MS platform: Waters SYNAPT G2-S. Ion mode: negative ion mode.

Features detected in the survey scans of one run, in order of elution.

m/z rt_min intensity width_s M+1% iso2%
455.191 7.15 1.0e4 24 - -
345.191 7.15 8.9e3 29 22 -
487.253 7.15 3.9e3 41 50 -
273.110 7.15 3.6e3 29 - -
455.227 7.15 2.7e3 20 - -
381.155 7.21 2.0e6 12 18 -
193.035 7.21 4.8e5 12 - -
175.025 7.21 2.4e5 12 5 -
113.024 7.21 1.7e5 12 4 -
369.174 7.21 1.1e5 12 - -
205.123 7.21 1.1e5 12 - -
161.133 7.21 2.5e4 12 - -
131.035 7.21 1.2e4 12 - -
103.004 7.21 1.2e4 12 - -
607.347 7.21 6.9e3 25 39 12
157.014 7.21 6.7e3 17 - -
463.254 7.21 5.9e3 17 - -
403.138 7.21 3.2e3 12 - -
238.077 7.21 2.2e3 33 30 -
449.142 7.27 1.1e5 15 19 4
471.241 7.27 5.4e4 12 25 6
511.254 7.27 1.5e4 15 32 -
443.227 7.27 8.1e3 15 - -
133.014 7.27 6.6e3 20 - -
517.129 7.27 6.2e3 15 23 -
521.072 7.27 4.9e3 15 - -
439.113 7.27 2.5e3 15 - -
585.116 7.27 2.1e3 24 - -
567.315 7.35 2.9e4 20 - -
413.217 7.35 1.5e4 32 24 -
431.226 7.35 5.4e3 20 - -
499.289 7.35 2.4e3 17 - -
489.269 7.41 1.1e4 13 - -
421.226 7.41 8.3e3 25 22 -
224.062 7.41 5.9e3 32 26 -
265.145 7.41 2.4e3 17 - -
611.379 7.41 2.2e3 17 33 -
407.279 7.49 3.2e4 17 - -
441.212 7.49 7.9e3 20 - -
335.185 7.49 6.5e3 20 - -
347.207 7.49 4.4e3 21 14 -
453.212 7.49 2.9e3 17 - -
445.243 7.49 2.8e3 33 32 -
512.267 7.54 7.3e4 12 30 -
471.241 7.54 3.2e4 13 - -
227.129 7.54 2.1e4 13 - -
395.206 7.54 1.1e4 17 23 -
493.223 7.54 4.6e3 33 - -
535.252 7.54 3.2e3 25 - -
285.206 7.62 5.2e3 23 - -
251.165 7.62 2.3e3 20 - -
381.227 7.62 2.2e3 20 - -
311.222 7.74 5.6e3 15 - -
333.206 7.74 3.7e3 15 - -
241.180 7.82 5.2e3 13 - -
325.183 7.88 3.3e4 32 22 5
397.222 7.88 4.8e3 32 - -
293.178 7.96 9.7e3 21 15 4
288.619 7.96 2.3e3 40 - -
455.246 8.21 6.1e3 16 27 -
450.259 8.34 1.6e4 13 - -
315.253 8.34 1.0e4 16 - -
265.147 8.34 2.8e3 105 17 -
573.180 8.56 2.1e3 20 - -
371.243 8.75 2.2e3 23 - -
299.258 9.03 4.8e3 20 30 -
339.199 9.42 2.1e4 45 21 6
116.928 9.56 2.2e4 169 - -
117.929 9.56 2.6e3 177 13 -
299.258 9.56 2.1e3 17 - -
327.126 9.61 1.1e4 15 - -
194.906 9.61 2.3e3 156 - -
238.836 9.69 2.1e3 56 - -
341.142 9.75 2.1e3 20 - -
307.194 9.83 2.2e3 45 21 -
144.923 9.97 4.7e3 109 - -
200.859 9.97 2.2e3 72 - -
274.885 9.97 2.0e3 73 - -
355.157 10.16 5.1e3 16 24 -
100.933 10.30 7.3e3 208 - -
265.147 10.44 2.4e4 28 10 5
297.152 10.50 8.6e3 44 19 8
409.310 10.69 8.4e3 16 - -
383.188 10.77 2.8e3 16 - -
321.173 12.42 3.9e3 28 19 13
309.173 13.02 3.1e3 25 20 -
134.895 13.10 3.8e3 249 - -
311.168 13.16 3.5e4 40 17 -
788.764 13.24 4.2e3 15 21 27
416.881 13.24 3.7e3 23 - -
568.828 13.24 3.4e3 23 12 25
379.155 13.24 3.0e3 40 23 7
652.790 13.24 2.3e3 15 21 31
248.960 13.30 3.1e4 24 - -
112.986 13.30 2.9e4 25 - -
180.973 13.30 1.1e4 24 - -
772.790 13.30 5.5e3 12 - -
484.868 13.30 5.5e3 20 - -
264.934 13.30 5.2e3 80 5 -
636.817 13.30 4.1e3 20 - -
720.777 13.30 3.1e3 20 - -
348.894 13.30 2.9e3 76 - -
804.737 13.30 2.3e3 15 24 50
500.842 13.30 2.1e3 32 - -
306.918 13.36 2.8e3 20 - -
190.928 13.44 4.4e3 20 - -
116.928 13.57 3.4e4 16 - -
117.929 13.57 3.5e3 16 - -
145.931 13.77 1.5e4 39 - -
352.853 13.77 6.1e3 28 13 4
101.941 13.77 5.6e3 36 - -
262.858 13.77 2.4e3 28 - -
235.926 13.83 7.6e3 39 10 -
420.840 13.83 3.9e3 36 14 5
151.923 13.83 3.6e3 48 - -
356.830 13.83 2.9e3 28 21 6
424.817 13.83 2.4e3 33 - -
207.931 13.90 2.3e3 48 - -
